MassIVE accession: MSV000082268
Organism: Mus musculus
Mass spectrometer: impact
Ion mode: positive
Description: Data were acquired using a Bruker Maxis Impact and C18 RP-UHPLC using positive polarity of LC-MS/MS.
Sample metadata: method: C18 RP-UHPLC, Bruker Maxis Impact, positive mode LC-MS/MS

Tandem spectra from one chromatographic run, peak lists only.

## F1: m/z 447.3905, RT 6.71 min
107.0887 7
123.1175 5
133.1026 5
135.0820 5
135.1165 5
149.0988 100
150.1037 12
151.0734 4
151.1070 4
163.1507 5
165.0955 10
173.1358 4
175.1130 10
176.1177 4
189.1315 24
203.1455 4
427.3640 6

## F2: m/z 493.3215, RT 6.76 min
109.1020 2
119.0871 3
135.1183 3
149.0985 4
150.1036 2
155.0117 5
165.0945 9
179.0741 3
339.2910 5
340.2981 3
355.2233 4
473.3418 2
491.3163 2
491.3924 4
493.3203 100

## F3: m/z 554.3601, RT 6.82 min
81.0719 1
95.0875 1
97.1037 1
109.1028 1
111.1188 1
123.0835 2
123.1187 2
126.0241 18
135.0826 2
137.1358 1
151.0778 100
152.0809 9
161.0980 2
175.1156 6
176.1176 1
177.0950 4
189.1315 4
190.1355 1
191.1102 21
192.1127 3
205.1256 8
219.1406 1
279.2726 2
291.2729 2
334.2131 1
383.3388 1
404.2892 6
405.2956 2
411.3308 3
412.3381 1
416.2914 2
429.3425 5
430.3457 2

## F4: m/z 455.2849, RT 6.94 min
107.0882 6
120.0136 4
123.1187 5
131.0892 4
135.1193 4
138.0225 6
149.0096 5
149.0985 17
151.0772 8
162.0235 8
165.0943 5
215.1820 6
225.1640 5
278.1626 5
433.2660 7
451.2782 8
453.2887 5
455.2833 100

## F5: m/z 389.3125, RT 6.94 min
95.0876 20
105.0715 13
107.0875 27
109.1030 20
119.0869 19
121.1034 26
133.1033 32
135.1191 38
145.1033 16
147.1192 39
149.1350 29
159.1195 17
161.1348 34
163.1504 18
173.1356 11
175.1509 24
177.1306 10
187.1501 17
189.1662 12
201.1671 25
203.1470 11
203.1831 14
209.1560 11
211.1517 11
215.1830 37
229.1630 16
229.1980 16
235.1736 17
243.2143 19
261.1890 22
275.2050 17
289.2217 14
321.2630 21
339.2750 16
371.3009 100
372.3044 23

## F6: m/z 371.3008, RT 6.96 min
81.0718 20
93.0716 24
95.0871 44
105.0718 39
107.0875 55
109.1031 45
119.0874 55
121.1030 57
131.0875 19
133.1032 74
135.1189 78
145.1033 36
147.1188 80
149.0980 21
149.1349 64
159.1196 41
161.1349 68
163.1514 31
173.1353 26
175.1509 45
177.1304 21
185.1356 21
187.1513 40
201.1672 43
203.1459 19
211.1519 31
215.1830 58
229.1628 23
229.1988 24
235.1731 21
243.2146 20
261.1886 33
275.2053 22
321.2634 26
339.2739 20
371.3007 100

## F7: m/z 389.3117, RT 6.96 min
81.0717 13
93.0714 14
95.0874 21
105.0716 16
107.0872 32
109.1031 23
119.0876 25
121.1032 31
133.1030 38
135.1189 45
145.1032 18
147.1188 49
149.0984 13
149.1348 41
159.1192 26
161.1351 41
163.1508 25
173.1353 15
175.1510 28
177.1306 14
187.1513 22
189.1666 18
201.1671 30
203.1827 14
211.1518 16
215.1828 40
229.1619 14
229.1988 19
235.1721 16
243.2139 15
261.1894 23
275.2044 15
321.2636 19
339.2731 19
371.3007 100
372.3041 24

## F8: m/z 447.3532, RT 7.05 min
81.0730 2
85.0312 2
95.0885 3
97.1037 2
121.1043 2
123.0825 5
123.1172 2
135.1207 2
149.0977 50
150.1051 4
151.0777 100
152.0810 12
153.0566 6
154.0572 2
163.1146 2
165.0916 3
189.1302 2
191.1086 9
205.1268 4
353.2039 2

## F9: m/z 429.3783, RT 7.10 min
93.0707 2
149.0983 100
150.1017 13
151.0775 2
259.0874 2
285.1804 5
303.1898 13
304.1938 2
321.1974 3
339.2204 2
353.2018 3
410.3087 3
427.2943 2

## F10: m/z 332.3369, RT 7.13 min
79.0560 3
81.0730 3
83.0877 2
85.1019 2
91.0564 7
93.0726 2
95.0869 12
97.1029 2
105.0723 3
107.0880 6
109.0677 2
109.1015 12
117.0709 4
119.0876 100
120.0908 10
121.1033 4
123.0822 2
123.1159 3
133.1031 5
135.1188 4
137.1001 2
137.1357 3
141.1299 5
147.1185 4
155.1462 6
156.1449 2
161.1320 4
175.1520 2
189.1654 2
212.2404 16
213.2430 2
214.2581 2
245.2283 3
246.2285 2
327.1888 2
332.3355 7

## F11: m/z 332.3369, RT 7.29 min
91.0555 65
119.0883 9
120.0915 4
149.0150 5
240.2725 100
241.2794 16
332.3356 82

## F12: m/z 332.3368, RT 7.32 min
67.0541 5
83.0875 4
91.0554 70
92.0590 5
119.0879 5
135.1195 4
238.2317 4
240.2727 100
241.2740 16
332.3363 96

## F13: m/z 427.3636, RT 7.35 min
81.0715 2
85.0287 2
95.0887 4
109.1033 6
123.1205 3
137.0979 9
149.0967 6
151.0756 2
161.1356 2
163.0771 3
165.0931 100
166.0954 11
177.0930 2
191.1067 2
205.1261 4
321.2179 2
339.2263 7
357.2331 5

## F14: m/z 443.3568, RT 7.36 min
109.1036 7
119.0849 4
123.1186 6
133.1041 5
137.0992 4
149.0972 48
161.1357 5
163.1145 6
163.1512 5
165.0935 100
166.0938 9
189.1291 7
191.1082 7
205.1265 8
234.0615 4
262.0959 9

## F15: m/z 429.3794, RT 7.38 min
135.0831 1
137.0979 6
137.1266 1
149.0989 2
163.0768 4
165.0935 100
166.0976 10
177.0940 1
179.1079 2
205.1247 5
206.1295 1
371.1976 3
373.2307 2

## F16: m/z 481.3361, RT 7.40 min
165.0946 8
179.0726 4
187.0386 26
205.0504 4
321.2815 31
371.1789 3
434.2678 3
463.3252 4
478.3308 18
479.3280 12
481.3380 100

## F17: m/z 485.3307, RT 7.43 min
163.1514 4
187.0393 92
188.0429 13
321.2816 100
322.2844 21
449.2933 7
483.3359 13
485.3334 59

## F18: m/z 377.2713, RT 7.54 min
81.0713 7
93.0217 5
93.0717 4
95.0836 3
100.9930 3
107.0845 3
109.1018 6
112.0291 17
114.0244 3
119.0871 3
121.0349 3
121.1029 4
123.1157 4
131.0034 40
132.0064 4
134.9964 3
147.1169 3
149.0146 42
149.1334 3
167.0261 17
168.0291 3
175.1495 3
197.1266 4
206.1250 4
207.1285 3
223.0497 9
263.2426 4
319.1983 17
320.1995 8
337.2090 79
338.2129 47
339.2120 7
341.1990 4
355.2203 12
356.2172 7
377.2702 100

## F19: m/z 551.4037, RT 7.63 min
81.0720 2
95.0867 4
109.1017 3
112.0296 2
123.1162 2
131.0033 12
133.1039 2
137.1342 2
147.1203 2
149.0132 19
161.1358 2
163.1495 2
167.0254 11
175.1487 2
197.1226 27
206.1271 25
215.1337 2
223.0508 2
243.1445 15
263.2394 9
264.2432 3
319.2000 12
320.2000 2
337.2089 64
337.2762 5
338.2128 15
339.2161 3
355.2209 10
356.2250 3
374.2630 100
374.7646 51
375.2651 13
375.7638 2
376.2600 3
393.2336 6
394.2405 2

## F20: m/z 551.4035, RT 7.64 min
81.0720 3
95.0872 6
109.1031 5
112.0306 3
121.1026 3
123.1197 5
131.0032 16
135.1186 2
149.0135 29
149.1347 3
161.1349 4
163.1513 2
167.0243 13
197.1225 37
206.1270 34
215.1322 2
223.0521 5
243.1459 22
245.2287 2
263.2398 12
319.1986 19
320.2025 5
337.2099 84
337.2786 8
338.2124 19
339.2121 4
341.2020 2
355.2200 12
356.2259 2
374.2639 100
374.7644 55
375.2654 19
375.7665 3
376.2632 4
393.2354 8
394.2376 2

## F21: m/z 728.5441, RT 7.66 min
197.1223 5
206.1276 6
243.1459 5
263.2401 1
319.1979 1
337.2097 7
337.2795 1
338.2136 1
374.2626 50
374.7638 26
375.2653 8
375.7705 1
376.2639 1
377.2714 100
378.2746 15
379.2756 1
393.2324 2

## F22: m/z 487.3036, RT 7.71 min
263.0508 31
264.0569 8
319.1133 76
319.2004 3
320.1174 9
321.2872 3
337.1253 3
337.2093 3
375.1771 100
376.1783 28
377.1903 3
393.1909 3
431.2410 10
451.3127 4
469.3686 5
470.3739 3
485.3303 7
485.3634 9

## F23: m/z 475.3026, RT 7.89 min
165.0932 7
251.0498 90
252.0542 9
307.1134 100
308.1163 19
309.1247 4
325.1261 4
363.1779 78
364.1807 22
365.1826 6
419.2361 7

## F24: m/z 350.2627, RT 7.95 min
112.0298 13
131.0037 16
149.0148 32
167.0236 15
223.0524 24
295.2012 7
313.2097 38
313.2800 6
314.2175 8
331.2189 100
332.2243 14

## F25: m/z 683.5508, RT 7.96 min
231.1457 3
350.2635 15
350.7637 6
351.2667 2
353.2709 100
354.2742 24
355.2756 3
387.2458 1

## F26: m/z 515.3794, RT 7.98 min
339.2238 8
484.3619 4
513.3262 5
515.3755 100

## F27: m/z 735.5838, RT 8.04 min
112.0302 2
244.1541 7
339.2263 1
376.2785 14
376.7807 6
377.2780 3
379.2867 100
380.2903 25
381.2914 3

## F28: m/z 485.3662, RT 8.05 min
321.2803 23
322.2838 7
483.3477 9
485.3658 100

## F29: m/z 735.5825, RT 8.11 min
244.1531 2
376.2786 12
376.7791 5
377.2825 2
379.2864 100
380.2899 24
381.2925 3

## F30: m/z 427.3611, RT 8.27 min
69.0708 3
109.1010 5
135.0834 3
137.0978 4
149.0979 24
163.1118 6
165.0596 3
165.0927 100
166.0977 8
177.0917 18
187.1126 4
189.0937 3
189.1292 5
191.1090 20
203.1103 8
205.1265 14
219.1425 5
425.2965 3
425.3593 3
427.3598 7
